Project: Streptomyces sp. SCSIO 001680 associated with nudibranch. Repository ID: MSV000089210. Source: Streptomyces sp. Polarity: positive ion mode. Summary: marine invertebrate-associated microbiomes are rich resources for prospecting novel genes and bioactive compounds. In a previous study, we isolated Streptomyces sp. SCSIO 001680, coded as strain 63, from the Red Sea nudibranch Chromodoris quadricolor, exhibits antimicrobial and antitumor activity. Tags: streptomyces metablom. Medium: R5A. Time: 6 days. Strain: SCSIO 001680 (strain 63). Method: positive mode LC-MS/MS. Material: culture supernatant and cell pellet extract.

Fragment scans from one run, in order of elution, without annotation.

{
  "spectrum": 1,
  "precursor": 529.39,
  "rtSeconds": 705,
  "mass": [130.12, 341.26, 161.15, 529.39, 144.13, 115.16, 98.14, 84.14, 359.27, 327.25],
  "I": [1000, 655, 517, 461, 435, 426, 379, 355, 295, 283]
}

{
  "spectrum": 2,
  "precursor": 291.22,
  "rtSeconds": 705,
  "mass": [105.15, 231.21, 119.16, 91.14, 277.21, 147.14, 133.13, 259.20, 291.22, 93.15],
  "I": [1000, 939, 554, 482, 455, 422, 401, 390, 362, 314]
}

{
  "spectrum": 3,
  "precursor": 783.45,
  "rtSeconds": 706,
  "mass": [263.19, 137.12, 331.21, 123.15, 179.16, 721.45, 109.14, 783.45, 139.14, 149.15],
  "I": [1000, 663, 356, 291, 285, 241, 241, 228, 203, 195]
}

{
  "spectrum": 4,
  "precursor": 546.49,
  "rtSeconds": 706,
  "mass": [546.49, 544.35, 172.13, 196.16, 95.17, 212.15, 137.20, 157.14, 174.14],
  "I": [1000, 111, 92, 76, 76, 75, 56, 54, 49]
}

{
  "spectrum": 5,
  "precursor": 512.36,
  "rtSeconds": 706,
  "mass": [512.36, 156.14, 196.16, 210.17, 208.15, 182.14, 105.15, 81.16, 306.21, 494.35],
  "I": [1000, 488, 323, 215, 69, 53, 43, 41, 35, 33]
}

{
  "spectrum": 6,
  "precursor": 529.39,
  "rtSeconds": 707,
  "mass": [130.12, 327.25, 84.14, 341.26, 529.39, 147.14, 345.26, 359.27, 313.23, 101.15],
  "I": [1000, 357, 271, 264, 238, 225, 158, 125, 114, 106]
}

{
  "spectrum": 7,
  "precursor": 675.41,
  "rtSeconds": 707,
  "mass": [281.20, 137.12, 331.21, 235.17, 151.13, 123.15, 189.14, 263.19, 111.16, 245.19],
  "I": [1000, 694, 692, 516, 356, 338, 327, 292, 182, 141]
}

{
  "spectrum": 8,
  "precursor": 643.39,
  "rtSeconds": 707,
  "mass": [281.20, 137.12, 189.14, 331.21, 235.17, 151.13, 123.15, 263.19, 111.16, 107.16],
  "I": [1000, 700, 534, 419, 417, 345, 343, 321, 206, 150]
}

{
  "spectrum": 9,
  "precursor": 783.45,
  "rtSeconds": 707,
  "mass": [263.19, 137.12, 439.24, 123.15, 281.20, 179.16, 331.21, 151.13, 343.19, 149.15],
  "I": [1000, 555, 532, 391, 377, 351, 327, 280, 274, 261]
}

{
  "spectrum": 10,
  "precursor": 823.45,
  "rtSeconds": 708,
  "mass": [761.44, 762.45, 823.44, 779.45],
  "I": [1000, 419, 337, 117]
}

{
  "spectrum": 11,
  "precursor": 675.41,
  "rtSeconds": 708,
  "mass": [281.20, 331.21, 137.12, 235.17, 123.15, 151.13, 189.14, 263.19, 111.16, 282.20],
  "I": [1000, 707, 691, 475, 352, 342, 316, 302, 188, 165]
}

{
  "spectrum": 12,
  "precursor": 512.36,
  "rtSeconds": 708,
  "mass": [512.36, 156.14, 196.16, 210.17, 208.15, 182.14, 105.15, 81.16, 93.15, 133.17],
  "I": [1000, 449, 304, 194, 71, 52, 45, 39, 34, 33]
}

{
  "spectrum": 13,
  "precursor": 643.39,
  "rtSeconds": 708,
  "mass": [281.20, 137.12, 189.14, 331.21, 235.17, 263.19, 123.15, 151.13, 111.16, 245.19],
  "I": [1000, 613, 484, 423, 413, 339, 328, 307, 175, 140]
}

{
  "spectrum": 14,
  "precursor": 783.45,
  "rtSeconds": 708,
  "mass": [263.19, 439.24, 137.12, 281.20, 123.15, 179.16, 343.19, 331.21, 151.13, 407.22],
  "I": [1000, 791, 607, 500, 466, 424, 412, 397, 314, 286]
}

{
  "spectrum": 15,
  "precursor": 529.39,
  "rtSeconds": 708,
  "mass": [130.12, 341.26, 327.25, 84.14, 147.14, 529.39, 345.25, 359.27, 101.15, 313.23],
  "I": [1000, 273, 255, 243, 218, 178, 128, 121, 101, 70]
}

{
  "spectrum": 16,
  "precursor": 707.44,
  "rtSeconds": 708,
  "mass": [281.20, 263.19, 123.15, 331.21, 151.13, 111.16, 179.16, 245.19, 169.14, 363.23],
  "I": [1000, 362, 345, 267, 229, 202, 180, 158, 150, 146]
}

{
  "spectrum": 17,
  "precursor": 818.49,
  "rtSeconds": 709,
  "mass": [761.44, 818.49, 263.19, 756.48, 281.20, 137.12, 151.13, 245.19, 123.15, 331.21],
  "I": [1000, 541, 232, 198, 198, 161, 158, 131, 109, 94]
}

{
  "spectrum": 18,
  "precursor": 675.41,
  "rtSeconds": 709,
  "mass": [281.20, 331.21, 137.12, 235.17, 123.15, 151.13, 263.19, 189.14, 111.16, 282.20],
  "I": [1000, 765, 667, 488, 344, 339, 312, 308, 191, 177]
}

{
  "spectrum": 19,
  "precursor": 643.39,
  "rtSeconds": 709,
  "mass": [281.20, 137.12, 189.14, 331.21, 235.17, 263.19, 123.15, 151.13, 111.16, 282.20],
  "I": [1000, 620, 491, 434, 428, 338, 326, 306, 186, 164]
}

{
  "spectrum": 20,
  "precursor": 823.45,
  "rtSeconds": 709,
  "mass": [761.44, 762.45, 823.44, 779.45],
  "I": [1000, 418, 343, 110]
}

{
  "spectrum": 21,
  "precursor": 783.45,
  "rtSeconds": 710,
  "mass": [263.19, 439.24, 281.20, 137.12, 343.19, 123.15, 179.16, 331.21, 151.13, 407.22],
  "I": [1000, 922, 618, 562, 496, 457, 401, 379, 337, 291]
}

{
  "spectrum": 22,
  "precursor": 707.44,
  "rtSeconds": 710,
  "mass": [281.20, 263.19, 123.15, 331.21, 151.13, 111.16, 282.20, 245.19, 363.23, 179.16],
  "I": [1000, 391, 331, 266, 221, 188, 181, 166, 162, 161]
}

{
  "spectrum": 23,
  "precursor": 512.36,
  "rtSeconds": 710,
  "mass": [512.36, 156.14, 196.16, 210.17, 208.15, 182.14, 105.15, 93.15, 168.13, 81.16],
  "I": [1000, 477, 311, 189, 74, 54, 45, 41, 41, 38]
}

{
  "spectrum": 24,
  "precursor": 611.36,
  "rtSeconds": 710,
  "mass": [137.12, 281.20, 235.17, 123.15, 263.19, 151.13, 111.16, 107.16, 245.19, 169.14],
  "I": [1000, 802, 625, 477, 366, 353, 217, 174, 154, 128]
}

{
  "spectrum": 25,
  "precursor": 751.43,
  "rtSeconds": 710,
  "mass": [281.20, 263.19, 123.15, 439.24, 343.19, 151.13, 179.16, 111.16, 245.19, 137.12],
  "I": [1000, 393, 364, 329, 280, 237, 185, 178, 177, 176]
}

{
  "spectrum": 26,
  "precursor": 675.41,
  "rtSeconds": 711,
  "mass": [281.20, 331.21, 137.12, 235.17, 123.15, 151.13, 263.19, 189.14, 111.16, 282.20],
  "I": [1000, 800, 688, 504, 344, 339, 318, 315, 193, 188]
}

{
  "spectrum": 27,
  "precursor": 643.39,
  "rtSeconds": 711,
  "mass": [281.20, 137.12, 189.14, 331.21, 235.17, 263.19, 123.15, 151.13, 111.16, 282.20],
  "I": [1000, 598, 503, 422, 401, 326, 322, 289, 182, 168]
}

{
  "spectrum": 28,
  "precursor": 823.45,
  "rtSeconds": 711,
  "mass": [761.44, 762.45, 823.44, 779.45, 763.45],
  "I": [1000, 424, 335, 111, 95]
}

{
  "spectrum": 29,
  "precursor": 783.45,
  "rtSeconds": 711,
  "mass": [439.24, 281.20, 263.19, 343.19, 123.15, 179.16, 137.12, 151.13, 471.27, 245.19],
  "I": [1000, 710, 628, 555, 449, 374, 357, 295, 219, 217]
}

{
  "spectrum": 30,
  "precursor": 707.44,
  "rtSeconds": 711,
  "mass": [281.20, 263.19, 123.15, 331.21, 151.13, 111.16, 282.20, 245.19, 179.16, 363.23],
  "I": [1000, 362, 316, 274, 214, 185, 173, 162, 160, 157]
}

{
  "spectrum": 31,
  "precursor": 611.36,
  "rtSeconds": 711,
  "mass": [137.12, 281.20, 235.17, 123.15, 263.19, 151.13, 111.16, 107.16, 149.16, 245.19],
  "I": [1000, 781, 608, 436, 378, 364, 222, 185, 155, 136]
}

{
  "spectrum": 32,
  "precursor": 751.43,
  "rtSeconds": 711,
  "mass": [281.20, 263.19, 123.15, 439.24, 343.19, 151.13, 245.19, 111.16, 179.16, 137.12],
  "I": [1000, 341, 322, 319, 303, 247, 181, 160, 157, 150]
}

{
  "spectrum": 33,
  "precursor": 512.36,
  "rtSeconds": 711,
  "mass": [512.36, 156.14, 196.16, 210.17, 137.12, 182.15, 306.21, 105.15, 91.14, 121.17],
  "I": [1000, 473, 312, 169, 61, 61, 42, 34, 32, 28]
}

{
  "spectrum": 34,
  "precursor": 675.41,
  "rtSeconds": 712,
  "mass": [281.20, 331.21, 137.12, 235.17, 123.15, 151.13, 189.14, 263.19, 111.16, 282.20],
  "I": [1000, 811, 688, 530, 362, 356, 331, 327, 201, 188]
}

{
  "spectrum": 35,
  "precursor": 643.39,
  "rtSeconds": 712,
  "mass": [281.20, 137.12, 189.14, 331.21, 235.17, 263.19, 123.15, 151.13, 111.16, 282.20],
  "I": [1000, 601, 477, 417, 408, 318, 310, 291, 170, 162]
}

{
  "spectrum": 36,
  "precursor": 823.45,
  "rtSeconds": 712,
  "mass": [761.44, 762.45, 823.44, 779.45],
  "I": [1000, 417, 329, 113]
}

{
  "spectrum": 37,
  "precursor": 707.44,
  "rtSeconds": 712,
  "mass": [281.20, 263.19, 123.15, 331.21, 151.13, 111.16, 282.20, 245.19, 179.16, 363.23],
  "I": [1000, 343, 326, 263, 210, 178, 168, 163, 158, 151]
}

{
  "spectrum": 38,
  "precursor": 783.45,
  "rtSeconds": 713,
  "mass": [439.24, 281.20, 343.19, 263.19, 123.15, 179.16, 151.13, 471.27, 137.12, 245.19],
  "I": [1000, 696, 552, 360, 352, 316, 274, 206, 189, 188]
}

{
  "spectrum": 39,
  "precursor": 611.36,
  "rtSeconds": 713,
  "mass": [137.12, 281.20, 235.17, 123.15, 263.19, 151.13, 111.16, 107.16, 245.19, 149.15],
  "I": [1000, 839, 597, 495, 405, 361, 227, 194, 172, 156]
}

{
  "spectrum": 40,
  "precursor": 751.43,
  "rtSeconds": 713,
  "mass": [281.20, 123.15, 263.19, 439.24, 343.19, 151.13, 137.12, 179.16, 111.16, 245.19],
  "I": [1000, 361, 336, 312, 304, 271, 187, 182, 159, 150]
}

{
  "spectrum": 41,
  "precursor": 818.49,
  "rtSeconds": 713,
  "mass": [761.44, 818.49, 263.19, 756.49, 281.20, 151.13, 137.12, 245.19, 123.15, 331.21],
  "I": [1000, 521, 251, 228, 220, 165, 157, 148, 111, 102]
}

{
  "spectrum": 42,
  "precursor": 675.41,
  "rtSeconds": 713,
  "mass": [281.20, 331.21, 137.12, 235.17, 123.15, 151.13, 263.19, 189.14, 111.16, 282.20],
  "I": [1000, 798, 697, 519, 360, 354, 329, 323, 201, 185]
}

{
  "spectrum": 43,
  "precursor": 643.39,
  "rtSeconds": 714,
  "mass": [281.20, 137.12, 189.14, 331.21, 235.17, 263.19, 123.15, 151.13, 111.16, 282.20],
  "I": [1000, 575, 470, 415, 394, 320, 298, 279, 177, 169]
}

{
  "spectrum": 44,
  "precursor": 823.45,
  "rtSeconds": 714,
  "mass": [761.44, 762.45, 823.44, 779.45],
  "I": [1000, 414, 331, 113]
}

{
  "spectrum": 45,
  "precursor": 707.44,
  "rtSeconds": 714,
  "mass": [281.20, 263.19, 123.15, 331.21, 151.13, 111.16, 282.20, 179.16, 245.19, 363.23],
  "I": [1000, 367, 349, 271, 233, 193, 180, 172, 162, 162]
}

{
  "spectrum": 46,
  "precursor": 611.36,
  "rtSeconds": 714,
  "mass": [137.12, 281.20, 235.17, 123.15, 151.13, 263.19, 111.16, 149.16, 121.17, 107.16],
  "I": [1000, 845, 656, 503, 371, 370, 191, 170, 165, 150]
}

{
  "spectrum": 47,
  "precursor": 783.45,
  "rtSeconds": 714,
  "mass": [439.24, 281.20, 343.19, 123.15, 263.19, 179.16, 151.13, 245.19, 137.12, 471.27],
  "I": [1000, 737, 560, 407, 379, 341, 315, 213, 210, 207]
}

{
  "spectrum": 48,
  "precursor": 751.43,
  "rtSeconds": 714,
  "mass": [281.20, 123.15, 263.19, 439.24, 343.19, 151.13, 111.16, 245.19, 179.16, 137.12],
  "I": [1000, 381, 363, 319, 307, 268, 203, 201, 193, 183]
}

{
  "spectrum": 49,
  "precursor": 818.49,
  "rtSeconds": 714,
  "mass": [761.44, 818.49, 263.19, 756.49, 281.20, 151.13, 245.19, 137.12, 123.15, 331.21],
  "I": [1000, 519, 231, 213, 203, 153, 135, 130, 111, 99]
}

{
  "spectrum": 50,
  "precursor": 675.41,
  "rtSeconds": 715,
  "mass": [281.20, 331.21, 137.12, 235.17, 123.15, 151.13, 189.14, 263.19, 111.16, 282.20],
  "I": [1000, 755, 672, 475, 345, 344, 302, 301, 197, 167]
}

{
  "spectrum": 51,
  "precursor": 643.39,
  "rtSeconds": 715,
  "mass": [281.20, 137.12, 189.14, 331.21, 235.17, 263.19, 123.15, 151.13, 111.16, 282.20],
  "I": [1000, 603, 488, 425, 421, 329, 310, 305, 182, 162]
}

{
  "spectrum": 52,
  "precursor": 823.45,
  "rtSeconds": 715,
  "mass": [761.44, 762.45, 823.44, 779.45],
  "I": [1000, 409, 344, 112]
}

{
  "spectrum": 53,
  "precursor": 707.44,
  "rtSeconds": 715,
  "mass": [281.20, 123.15, 263.19, 331.21, 151.13, 111.16, 179.16, 363.23, 245.19, 169.14],
  "I": [1000, 338, 333, 250, 219, 177, 163, 150, 147, 140]
}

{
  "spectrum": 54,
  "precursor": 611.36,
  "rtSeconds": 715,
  "mass": [137.12, 281.20, 235.17, 123.15, 151.13, 263.19, 111.16, 169.14, 107.16, 125.13],
  "I": [1000, 825, 722, 502, 427, 372, 234, 162, 157, 122]
}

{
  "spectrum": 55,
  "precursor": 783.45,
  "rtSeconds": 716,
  "mass": [439.24, 281.20, 343.19, 123.15, 263.19, 179.16, 151.13, 137.12, 245.19, 471.26],
  "I": [1000, 855, 593, 505, 500, 405, 362, 280, 267, 235]
}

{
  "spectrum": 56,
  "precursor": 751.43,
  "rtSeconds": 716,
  "mass": [281.20, 263.19, 123.15, 439.24, 343.19, 151.13, 111.16, 137.12, 179.16, 107.16],
  "I": [1000, 373, 347, 289, 284, 241, 225, 216, 185, 156]
}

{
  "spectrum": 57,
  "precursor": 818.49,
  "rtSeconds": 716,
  "mass": [761.44, 818.49, 263.19, 756.49, 281.20, 137.12, 151.13, 245.19, 123.15, 331.21],
  "I": [1000, 578, 283, 236, 229, 180, 166, 161, 131, 102]
}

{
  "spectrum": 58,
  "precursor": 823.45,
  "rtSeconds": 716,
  "mass": [761.44, 762.45, 823.44, 779.45],
  "I": [1000, 416, 344, 117]
}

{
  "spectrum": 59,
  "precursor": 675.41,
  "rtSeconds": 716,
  "mass": [281.20, 331.21, 137.12, 235.17, 123.15, 151.13, 189.14, 263.19, 111.16, 282.20],
  "I": [1000, 692, 684, 470, 344, 337, 306, 294, 189, 173]
}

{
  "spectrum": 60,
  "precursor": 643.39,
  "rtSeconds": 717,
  "mass": [281.20, 137.12, 189.14, 331.21, 235.17, 123.15, 263.19, 151.13, 111.16, 245.19],
  "I": [1000, 727, 591, 437, 437, 384, 362, 354, 220, 169]
}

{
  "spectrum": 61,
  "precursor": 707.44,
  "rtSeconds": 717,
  "mass": [281.20, 263.19, 123.15, 331.21, 151.13, 111.16, 179.16, 245.19, 169.14, 137.12],
  "I": [1000, 394, 345, 282, 273, 214, 208, 181, 173, 170]
}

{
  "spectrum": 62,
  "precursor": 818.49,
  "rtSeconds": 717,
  "mass": [761.44, 818.48, 263.19, 756.49, 281.20, 151.13, 245.19, 137.12, 123.15, 169.14],
  "I": [1000, 568, 286, 257, 226, 191, 165, 162, 136, 99]
}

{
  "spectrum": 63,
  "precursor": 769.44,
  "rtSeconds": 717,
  "mass": [263.19, 137.12, 281.20, 123.15, 331.21, 407.22, 769.43, 179.16, 109.14, 153.11],
  "I": [1000, 454, 340, 327, 314, 300, 274, 259, 236, 213]
}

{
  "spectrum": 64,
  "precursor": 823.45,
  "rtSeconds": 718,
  "mass": [761.44, 762.44, 823.44, 779.45],
  "I": [1000, 422, 352, 113]
}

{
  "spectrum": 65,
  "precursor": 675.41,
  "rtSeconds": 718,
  "mass": [281.20, 137.12, 331.21, 235.17, 123.15, 151.13, 189.14, 263.19, 111.16, 245.19],
  "I": [1000, 754, 685, 495, 395, 378, 347, 318, 213, 183]
}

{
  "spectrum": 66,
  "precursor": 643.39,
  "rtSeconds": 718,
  "mass": [281.20, 137.12, 189.14, 235.17, 123.15, 331.21, 151.13, 263.19, 111.16, 245.19],
  "I": [1000, 772, 595, 431, 417, 396, 355, 331, 210, 177]
}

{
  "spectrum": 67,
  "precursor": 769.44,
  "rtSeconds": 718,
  "mass": [263.19, 137.12, 331.21, 407.22, 769.43, 123.15, 153.11, 149.15, 109.14, 281.20],
  "I": [1000, 493, 313, 291, 280, 245, 194, 191, 186, 186]
}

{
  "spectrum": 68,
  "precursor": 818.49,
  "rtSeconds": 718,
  "mass": [761.44, 818.48, 263.19, 281.20, 756.48, 151.13, 137.12, 245.19, 123.15, 179.15],
  "I": [1000, 637, 305, 262, 237, 220, 198, 156, 155, 116]
}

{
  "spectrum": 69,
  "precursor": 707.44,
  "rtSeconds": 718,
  "mass": [281.20, 263.19, 123.15, 151.13, 179.15, 331.21, 111.16, 137.12, 109.14, 363.23],
  "I": [1000, 414, 376, 274, 240, 224, 205, 177, 174, 153]
}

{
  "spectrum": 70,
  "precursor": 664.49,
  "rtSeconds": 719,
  "mass": [523.47, 664.49, 95.17, 109.18, 81.16, 123.19, 137.20, 254.28, 299.28],
  "I": [1000, 257, 171, 135, 94, 87, 71, 56, 41]
}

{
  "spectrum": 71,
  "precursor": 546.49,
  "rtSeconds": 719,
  "mass": [546.49, 544.34, 156.14, 95.17, 212.15, 172.13, 322.20, 123.19, 137.20, 81.16],
  "I": [1000, 167, 107, 85, 68, 56, 56, 52, 47, 34]
}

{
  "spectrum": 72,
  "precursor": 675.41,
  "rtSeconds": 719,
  "mass": [281.20, 137.12, 331.21, 235.17, 123.15, 151.13, 189.14, 263.19, 111.16, 107.16],
  "I": [1000, 768, 664, 538, 445, 389, 342, 327, 222, 162]
}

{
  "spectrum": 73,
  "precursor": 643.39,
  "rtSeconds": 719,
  "mass": [281.20, 137.12, 189.14, 235.17, 331.21, 123.15, 151.13, 263.19, 111.16, 169.14],
  "I": [1000, 637, 527, 407, 394, 369, 344, 312, 220, 152]
}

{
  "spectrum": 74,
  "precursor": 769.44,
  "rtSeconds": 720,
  "mass": [263.19, 137.12, 331.21, 407.22, 769.43, 179.15, 123.15, 109.18, 149.15, 153.11],
  "I": [1000, 521, 316, 295, 288, 259, 254, 248, 220, 214]
}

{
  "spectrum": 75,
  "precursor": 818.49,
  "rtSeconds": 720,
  "mass": [761.44, 818.48, 263.19, 756.48, 281.20, 151.13, 245.19, 137.12, 123.15, 169.14],
  "I": [1000, 686, 294, 262, 258, 235, 183, 165, 138, 110]
}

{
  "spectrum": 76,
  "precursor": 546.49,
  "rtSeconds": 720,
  "mass": [546.49, 544.34, 528.48, 156.14, 173.13, 137.20, 95.17, 212.15, 322.20, 191.22],
  "I": [1000, 128, 115, 75, 72, 72, 69, 61, 53, 47]
}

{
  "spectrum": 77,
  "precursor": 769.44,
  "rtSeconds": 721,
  "mass": [263.19, 137.12, 407.22, 769.43, 331.21, 179.16, 109.14, 123.15, 149.15, 139.14],
  "I": [1000, 564, 337, 314, 305, 300, 242, 232, 226, 215]
}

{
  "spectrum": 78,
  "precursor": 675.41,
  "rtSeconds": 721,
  "mass": [281.20, 137.12, 331.21, 235.17, 151.13, 123.15, 263.19, 189.14, 111.16, 179.16],
  "I": [1000, 787, 712, 511, 421, 399, 344, 327, 211, 184]
}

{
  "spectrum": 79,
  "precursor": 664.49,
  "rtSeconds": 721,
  "mass": [523.47, 664.49, 95.17, 109.18, 81.16, 123.19, 137.20, 268.29],
  "I": [1000, 282, 189, 143, 111, 89, 63, 62]
}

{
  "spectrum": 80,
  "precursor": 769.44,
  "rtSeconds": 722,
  "mass": [263.19, 137.12, 769.43, 407.22, 331.21, 179.16, 109.14, 123.15, 149.15, 153.11],
  "I": [1000, 485, 334, 290, 276, 269, 219, 218, 205, 197]
}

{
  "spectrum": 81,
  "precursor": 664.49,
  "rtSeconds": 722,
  "mass": [523.48, 664.49, 95.17, 109.18, 83.18, 123.19, 81.16, 137.20, 254.28, 299.28],
  "I": [1000, 264, 200, 147, 100, 92, 92, 79, 56, 40]
}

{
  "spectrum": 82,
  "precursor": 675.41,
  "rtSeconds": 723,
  "mass": [281.20, 137.12, 331.21, 235.17, 123.15, 151.13, 189.14, 263.19, 111.16, 107.16],
  "I": [1000, 846, 784, 546, 439, 435, 332, 331, 258, 190]
}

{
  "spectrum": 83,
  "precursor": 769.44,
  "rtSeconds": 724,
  "mass": [263.19, 137.12, 407.22, 331.21, 769.43, 179.16, 109.14, 153.11, 149.15, 123.15],
  "I": [1000, 547, 348, 339, 288, 287, 214, 207, 204, 200]
}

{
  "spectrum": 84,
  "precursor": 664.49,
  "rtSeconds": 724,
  "mass": [523.47, 664.49, 95.17, 109.18, 81.16, 97.18, 123.19, 268.29, 285.27],
  "I": [1000, 296, 204, 148, 113, 96, 84, 67, 39]
}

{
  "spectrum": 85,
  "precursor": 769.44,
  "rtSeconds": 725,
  "mass": [263.19, 137.12, 331.21, 407.22, 179.15, 769.43, 123.15, 139.14, 149.15, 109.14],
  "I": [1000, 474, 418, 393, 282, 250, 232, 209, 208, 202]
}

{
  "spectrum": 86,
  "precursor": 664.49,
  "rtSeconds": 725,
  "mass": [523.48, 664.49, 95.17, 81.16, 109.18, 97.18, 123.19, 268.29, 137.20, 299.28],
  "I": [1000, 257, 225, 129, 126, 114, 102, 62, 58, 41]
}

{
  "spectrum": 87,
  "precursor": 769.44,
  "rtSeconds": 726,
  "mass": [263.19, 137.12, 331.21, 407.22, 179.16, 123.15, 139.14, 109.14, 363.23, 149.15],
  "I": [1000, 516, 444, 433, 328, 251, 227, 223, 188, 185]
}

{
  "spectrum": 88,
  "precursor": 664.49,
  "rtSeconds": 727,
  "mass": [523.47, 664.49, 95.17, 109.18, 81.16, 123.19, 111.19, 137.20, 254.28, 299.28],
  "I": [1000, 295, 192, 135, 93, 92, 87, 79, 60, 34]
}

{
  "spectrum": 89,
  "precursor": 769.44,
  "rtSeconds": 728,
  "mass": [263.19, 137.12, 331.21, 407.22, 179.15, 769.43, 123.15, 139.14, 363.23, 109.14],
  "I": [1000, 498, 420, 409, 273, 240, 233, 209, 205, 202]
}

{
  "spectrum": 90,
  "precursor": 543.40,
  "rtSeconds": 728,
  "mass": [161.15, 341.26, 543.40, 115.16, 144.13, 98.14, 130.12, 359.27, 355.27, 84.14],
  "I": [1000, 917, 819, 775, 732, 659, 588, 434, 315, 296]
}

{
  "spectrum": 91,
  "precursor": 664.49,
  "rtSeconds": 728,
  "mass": [523.47, 664.49, 95.17, 109.18, 123.19, 81.16, 97.18, 268.29, 137.20, 285.27],
  "I": [1000, 309, 206, 144, 112, 107, 105, 75, 60, 35]
}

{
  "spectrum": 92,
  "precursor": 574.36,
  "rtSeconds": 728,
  "mass": [542.33, 212.15, 156.14, 196.16, 524.32, 172.13, 574.35, 105.15, 81.16],
  "I": [1000, 347, 244, 222, 181, 145, 130, 71, 50]
}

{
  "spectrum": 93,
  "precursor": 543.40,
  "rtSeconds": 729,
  "mass": [161.15, 144.13, 115.16, 543.40, 98.14, 341.26, 130.12, 84.14, 355.27, 359.27],
  "I": [1000, 818, 818, 755, 723, 707, 692, 354, 341, 328]
}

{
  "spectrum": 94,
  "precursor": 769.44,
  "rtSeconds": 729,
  "mass": [263.19, 137.12, 407.22, 331.21, 769.43, 179.16, 109.18, 153.11, 149.15, 123.15],
  "I": [1000, 536, 331, 313, 283, 258, 213, 205, 188, 188]
}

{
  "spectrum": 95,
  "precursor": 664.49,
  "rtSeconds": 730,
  "mass": [523.47, 664.49, 95.17, 109.18, 81.16, 123.19, 137.20, 254.28, 299.28, 69.17],
  "I": [1000, 261, 204, 157, 109, 104, 72, 53, 40, 32]
}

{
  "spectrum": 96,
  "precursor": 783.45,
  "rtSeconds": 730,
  "mass": [263.19, 137.12, 331.21, 783.45, 721.45, 179.15, 109.14, 139.14, 153.11, 123.15],
  "I": [1000, 630, 328, 276, 262, 253, 239, 210, 204, 192]
}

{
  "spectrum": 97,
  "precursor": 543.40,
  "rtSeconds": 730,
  "mass": [161.15, 115.16, 144.13, 543.40, 98.14, 130.12, 341.26, 355.27, 84.14, 327.25],
  "I": [1000, 797, 753, 679, 674, 637, 482, 376, 329, 280]
}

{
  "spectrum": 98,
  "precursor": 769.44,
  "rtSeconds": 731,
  "mass": [263.19, 137.12, 407.22, 769.43, 331.21, 153.11, 109.18, 179.15, 123.15, 149.15],
  "I": [1000, 521, 309, 294, 267, 238, 234, 223, 212, 191]
}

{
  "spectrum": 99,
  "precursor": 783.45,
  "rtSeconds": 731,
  "mass": [263.19, 137.12, 331.21, 123.15, 721.45, 109.14, 139.14, 179.15, 783.45, 149.16],
  "I": [1000, 668, 335, 310, 302, 284, 282, 280, 253, 250]
}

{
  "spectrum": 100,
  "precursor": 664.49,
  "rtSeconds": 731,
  "mass": [523.47, 664.49, 95.17, 109.18, 81.16, 123.19, 254.28, 299.28],
  "I": [1000, 268, 175, 153, 93, 79, 73, 51]
}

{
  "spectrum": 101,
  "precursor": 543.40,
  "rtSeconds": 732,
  "mass": [161.15, 144.13, 115.16, 98.14, 543.40, 130.12, 341.26, 84.14, 355.28, 313.23],
  "I": [1000, 765, 763, 687, 683, 618, 402, 326, 280, 278]
}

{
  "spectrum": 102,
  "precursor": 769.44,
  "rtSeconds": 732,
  "mass": [263.19, 137.12, 769.43, 407.22, 331.21, 153.11, 109.18, 179.16, 123.15, 149.15],
  "I": [1000, 492, 322, 318, 301, 230, 229, 218, 206, 202]
}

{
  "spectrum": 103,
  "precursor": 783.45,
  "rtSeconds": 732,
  "mass": [263.19, 137.12, 331.21, 783.45, 179.15, 123.15, 139.14, 109.14, 721.45, 407.22],
  "I": [1000, 679, 340, 278, 275, 272, 260, 258, 257, 229]
}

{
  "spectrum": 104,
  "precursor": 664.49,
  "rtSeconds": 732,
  "mass": [523.47, 664.49, 95.17, 109.18, 81.16, 123.19, 137.20, 268.29],
  "I": [1000, 249, 167, 138, 120, 95, 66, 48]
}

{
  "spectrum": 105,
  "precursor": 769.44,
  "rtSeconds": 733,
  "mass": [263.19, 137.12, 769.43, 331.21, 407.22, 109.18, 179.16, 123.15, 153.11, 149.15],
  "I": [1000, 573, 305, 273, 265, 244, 242, 224, 221, 196]
}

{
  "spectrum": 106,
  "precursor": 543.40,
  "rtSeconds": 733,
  "mass": [161.15, 543.40, 115.16, 98.14, 144.13, 130.12, 341.26, 355.28, 327.25, 84.14],
  "I": [1000, 784, 753, 708, 688, 660, 558, 449, 344, 335]
}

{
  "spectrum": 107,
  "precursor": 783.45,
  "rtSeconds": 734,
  "mass": [263.19, 137.12, 331.21, 123.15, 179.16, 721.45, 783.45, 109.14, 139.14, 407.22],
  "I": [1000, 629, 348, 291, 272, 270, 253, 232, 212, 205]
}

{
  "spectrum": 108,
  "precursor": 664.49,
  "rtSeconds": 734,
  "mass": [523.47, 664.49, 95.17, 109.18, 81.16, 123.19, 137.20, 254.28, 268.29],
  "I": [1000, 247, 195, 135, 113, 96, 72, 62, 52]
}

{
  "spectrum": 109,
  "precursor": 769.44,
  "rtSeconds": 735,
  "mass": [263.19, 137.12, 407.22, 769.43, 331.21, 179.16, 123.15, 109.14, 153.11, 149.15],
  "I": [1000, 495, 291, 271, 260, 216, 211, 206, 198, 180]
}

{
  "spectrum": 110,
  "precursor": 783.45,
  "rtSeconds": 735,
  "mass": [263.19, 137.12, 331.21, 179.16, 783.45, 721.45, 123.15, 109.14, 407.22, 139.14],
  "I": [1000, 657, 348, 268, 257, 249, 240, 234, 216, 204]
}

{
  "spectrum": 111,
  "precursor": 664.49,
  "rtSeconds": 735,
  "mass": [523.47, 664.49, 95.17, 109.18, 81.16, 123.19, 137.20, 268.29, 299.28],
  "I": [1000, 248, 212, 149, 120, 111, 71, 62, 41]
}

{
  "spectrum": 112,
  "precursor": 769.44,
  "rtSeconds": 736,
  "mass": [263.19, 137.12, 769.43, 407.22, 331.21, 179.16, 109.18, 153.11, 123.15, 149.15],
  "I": [1000, 456, 311, 308, 279, 230, 211, 207, 197, 182]
}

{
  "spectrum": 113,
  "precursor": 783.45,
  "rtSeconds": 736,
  "mass": [263.19, 137.12, 331.21, 179.16, 783.45, 109.14, 721.45, 123.15, 407.22, 139.14],
  "I": [1000, 688, 386, 270, 261, 258, 244, 239, 216, 198]
}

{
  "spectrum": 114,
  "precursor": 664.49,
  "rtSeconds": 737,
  "mass": [523.47, 664.49, 95.17, 109.18, 81.16, 123.19, 137.20, 254.28, 299.28],
  "I": [1000, 273, 203, 134, 122, 96, 78, 45, 38]
}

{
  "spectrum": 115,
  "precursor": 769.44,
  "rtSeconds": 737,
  "mass": [263.19, 137.12, 407.22, 769.44, 331.21, 179.16, 123.15, 109.18, 153.11, 264.20],
  "I": [1000, 481, 336, 308, 299, 217, 194, 193, 190, 172]
}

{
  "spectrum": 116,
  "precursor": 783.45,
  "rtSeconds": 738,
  "mass": [263.19, 137.12, 331.21, 123.15, 179.16, 783.45, 721.45, 407.22, 109.14, 139.14],
  "I": [1000, 623, 366, 266, 263, 257, 246, 237, 234, 214]
}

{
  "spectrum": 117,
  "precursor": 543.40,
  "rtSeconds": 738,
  "mass": [130.12, 341.26, 543.40, 84.14, 359.27, 161.15, 115.16, 147.14, 98.14, 355.28],
  "I": [1000, 678, 350, 289, 281, 258, 225, 206, 205, 114]
}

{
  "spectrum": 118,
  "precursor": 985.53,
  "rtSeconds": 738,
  "mass": [923.53, 985.53, 941.54, 905.52, 967.52],
  "I": [1000, 909, 130, 70, 57]
}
